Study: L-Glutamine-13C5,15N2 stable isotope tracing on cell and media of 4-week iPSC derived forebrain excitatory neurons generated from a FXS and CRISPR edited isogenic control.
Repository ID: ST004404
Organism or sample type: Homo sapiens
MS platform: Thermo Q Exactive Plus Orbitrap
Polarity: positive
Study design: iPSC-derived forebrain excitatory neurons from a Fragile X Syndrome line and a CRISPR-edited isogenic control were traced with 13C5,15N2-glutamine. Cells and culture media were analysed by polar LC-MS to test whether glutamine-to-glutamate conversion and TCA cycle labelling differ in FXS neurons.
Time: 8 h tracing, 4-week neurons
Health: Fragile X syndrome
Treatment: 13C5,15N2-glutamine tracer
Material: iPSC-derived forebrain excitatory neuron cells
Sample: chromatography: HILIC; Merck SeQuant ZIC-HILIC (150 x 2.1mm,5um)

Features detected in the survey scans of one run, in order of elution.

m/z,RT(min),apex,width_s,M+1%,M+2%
155.107,7.25,4.8e4,11,-,-
466.189,7.27,5.2e5,6,-,-
299.065,7.27,3.9e5,10,-,-
509.194,7.27,2.4e5,6,-,-
207.080,7.27,1.9e5,9,-,-
293.056,7.27,1.7e5,11,-,-
212.104,7.27,1.6e5,20,-,-
476.209,7.27,1.2e5,7,-,-
353.191,7.27,1.1e5,22,-,-
237.090,7.27,1.1e5,7,-,-
200.165,7.27,6.5e4,27,-,-
234.185,7.27,6.1e4,20,-,-
150.027,7.27,6.0e4,12,-,-
488.171,7.27,5.6e4,6,-,-
350.088,7.30,7.3e5,14,16,-
284.163,7.30,3.1e5,17,-,-
213.094,7.30,1.5e5,24,-,-
127.123,7.30,1.1e5,16,-,-
365.207,7.30,7.4e4,22,-,-
277.199,7.32,2.0e5,57,-,-
198.011,7.32,2.0e5,17,-,-
97.085,7.32,7.1e4,17,-,-
170.096,7.32,5.9e4,17,-,-
180.087,7.34,4.0e5,11,-,-
80.948,7.34,2.9e5,23,-,-
292.085,7.34,2.4e5,11,-,-
244.064,7.34,1.6e5,11,-,-
117.066,7.34,1.1e5,26,-,-
167.154,7.34,9.5e4,33,-,-
82.945,7.34,9.1e4,14,-,-
220.118,7.34,8.2e4,22,-,-
194.010,7.34,7.9e4,11,-,-
128.143,7.34,7.4e4,30,-,-
149.129,7.37,6.7e5,11,-,-
715.063,7.37,2.9e5,9,-,-
208.064,7.37,2.4e5,10,-,-
717.060,7.37,1.6e5,7,-,-
432.080,7.37,1.0e5,10,-,-
501.053,7.37,9.8e4,6,-,-
190.071,7.37,9.6e4,9,-,-
208.082,7.37,9.1e4,10,-,-
196.007,7.37,8.9e4,11,-,-
173.092,7.37,8.1e4,20,-,-
122.060,7.37,6.3e4,13,-,-
96.922,7.37,6.3e4,11,-,-
160.061,7.37,5.5e4,7,-,-
127.062,7.37,4.8e4,10,-,-
239.139,7.39,5.1e5,27,-,-
228.087,7.39,4.0e5,11,-,-
713.067,7.39,2.8e5,9,-,-
192.087,7.39,2.8e5,13,-,-
711.069,7.39,2.3e5,10,-,-
338.050,7.39,2.0e5,9,-,-
294.118,7.39,1.9e5,10,-,-
325.052,7.39,1.8e5,13,-,-
709.072,7.39,1.7e5,9,-,-
182.033,7.39,1.6e5,27,-,-
446.053,7.39,1.4e5,9,-,-
499.057,7.39,1.3e5,7,-,-
444.056,7.39,1.2e5,9,-,-
156.984,7.39,1.2e5,17,-,-
177.043,7.39,1.1e5,7,-,-
336.053,7.39,9.9e4,7,-,-
464.069,7.39,7.8e4,6,-,-
156.066,7.39,7.2e4,16,-,-
184.030,7.39,6.7e4,19,-,-
205.097,7.39,6.3e4,9,-,-
222.122,7.39,6.2e4,9,-,-
163.112,7.39,5.2e4,9,-,-
186.076,7.42,9.5e5,10,9,-
386.092,7.42,2.9e5,10,-,-
218.102,7.42,2.8e5,11,-,-
340.047,7.42,1.9e5,7,-,-
200.092,7.42,1.8e5,14,-,-
71.074,7.42,1.6e5,10,-,-
105.045,7.42,1.6e5,30,-,-
308.114,7.42,1.5e5,7,-,-
70.529,7.42,1.5e5,10,-,-
263.069,7.42,1.3e5,20,-,-
236.113,7.42,1.3e5,9,-,-
198.076,7.42,1.2e5,17,-,-
138.055,7.42,1.1e5,69,-,-
448.050,7.42,1.0e5,7,-,-
130.050,7.42,8.9e4,23,-,-
248.113,7.42,8.7e4,14,-,-
383.217,7.42,8.7e4,27,-,-
153.066,7.42,7.1e4,16,-,-
351.115,7.42,7.0e4,9,-,-
174.998,7.44,2.6e5,10,-,-
140.071,7.44,1.5e5,21,-,-
388.107,7.44,1.5e5,9,-,-
119.086,7.44,9.6e4,36,-,-
223.075,7.44,8.8e4,19,-,-
152.057,7.44,5.9e4,13,-,-
158.154,7.46,9.1e5,23,14,-
196.098,7.46,6.4e5,26,-,-
266.123,7.46,5.1e5,16,14,-
214.108,7.46,3.7e5,29,-,-
149.023,7.46,3.5e5,137,-,-
236.104,7.46,2.6e5,9,-,-
252.144,7.46,1.9e5,122,-,-
310.130,7.46,1.8e5,9,-,-
236.998,7.46,1.7e5,9,-,-
112.095,7.46,1.7e5,66,-,-
228.232,7.46,1.7e5,75,-,-
518.110,7.46,1.2e5,9,-,-
231.145,7.46,1.2e5,11,-,-
124.076,7.46,1.0e5,26,-,-
493.206,7.46,9.8e4,6,-,-
101.116,7.46,7.3e4,13,-,-
129.055,7.46,5.3e4,13,-,-
326.082,7.49,4.7e5,10,-,-
205.068,7.49,4.0e5,11,-,-
151.097,7.49,1.6e5,80,-,-
428.275,7.49,1.5e5,13,-,-
330.059,7.49,1.0e5,29,-,-
268.177,7.49,8.2e4,11,-,-
167.118,7.49,8.1e4,30,-,-
124.042,7.49,7.9e4,10,-,-
182.092,7.49,6.5e4,13,-,-
226.108,7.51,4.2e5,13,-,-
339.264,7.51,9.6e4,9,-,-
207.107,7.51,7.3e4,10,-,-
122.097,7.51,6.8e4,21,-,-
384.040,7.51,6.7e4,7,-,-
112.112,7.51,6.7e4,11,-,-
228.171,7.51,5.5e4,7,-,-
286.310,7.51,4.8e4,7,-,-
320.074,7.53,6.5e5,13,10,-
403.132,7.53,1.9e5,11,-,-
515.188,7.53,1.8e5,7,-,-
416.373,7.53,1.7e5,13,-,-
142.134,7.53,1.6e5,54,-,-
494.165,7.53,1.6e5,7,-,-
381.150,7.53,1.5e5,13,-,-
284.117,7.53,1.1e5,10,-,-
156.150,7.53,9.7e4,16,-,-
455.185,7.53,7.2e4,9,-,-
340.064,7.53,7.0e4,7,-,-
453.343,7.53,6.4e4,13,-,-
414.177,7.56,3.1e5,9,-,-
284.150,7.56,1.7e5,7,-,-
470.167,7.56,1.6e5,16,-,-
280.169,7.56,1.1e5,14,-,-
247.140,7.56,1.1e5,19,-,-
385.003,7.56,8.6e4,6,-,-
233.107,7.56,8.1e4,10,-,-
102.055,7.58,9.9e5,6,-,-
267.173,7.58,6.9e5,59,-,-
294.154,7.58,5.8e5,26,-,-
114.055,7.58,3.9e5,19,-,-
472.183,7.58,3.0e5,11,-,-
495.075,7.58,2.7e5,13,-,-
492.149,7.58,2.5e5,7,-,-
347.094,7.58,2.5e5,11,-,-
354.079,7.58,1.9e5,11,-,-
323.000,7.58,1.7e5,10,-,-
158.165,7.58,1.3e5,33,-,-
103.123,7.58,1.2e5,13,-,-
111.044,7.58,8.3e4,52,-,-
97.992,7.58,6.3e4,17,-,-
306.030,7.61,4.0e5,13,-,-
602.189,7.61,2.7e5,17,-,-
276.144,7.61,2.5e5,21,-,-
413.083,7.61,1.7e5,6,-,-
164.092,7.61,1.2e5,17,-,-
140.038,7.61,1.2e5,34,-,-
394.164,7.61,9.2e4,9,-,-
369.075,7.61,6.3e4,6,-,-
228.123,7.61,6.1e4,32,-,-
277.062,7.63,5.8e5,24,-,-
406.079,7.63,4.3e5,17,-,-
579.152,7.63,2.8e5,13,-,-
280.043,7.63,2.8e5,10,-,-
469.079,7.63,2.6e5,13,-,-
302.114,7.63,2.6e5,27,-,-
494.079,7.63,1.8e5,11,-,-
296.021,7.63,1.5e5,9,-,-
328.139,7.63,1.3e5,11,-,-
382.110,7.63,1.2e5,10,-,-
612.210,7.63,1.1e5,7,-,-
151.087,7.63,1.1e5,52,-,-
85.029,7.65,5.7e5,21,-,-
282.064,7.65,4.3e5,11,-,-
204.087,7.65,4.0e5,37,-,-
759.213,7.65,3.4e5,14,-,-
178.071,7.65,3.3e5,10,-,-
275.103,7.65,2.2e5,16,-,-
419.080,7.65,2.0e5,6,-,-
758.217,7.65,1.9e5,14,-,-
282.040,7.65,1.7e5,9,-,-
188.071,7.65,1.7e5,9,-,-
388.151,7.65,1.1e5,9,-,-
120.081,7.68,4.3e5,24,-,-
379.102,7.68,3.4e5,11,-,-
285.124,7.68,3.4e5,20,-,-
264.054,7.68,3.3e5,10,-,-
120.055,7.68,3.1e5,11,-,-
395.088,7.68,2.2e5,9,-,-
251.584,7.68,1.9e5,7,-,-
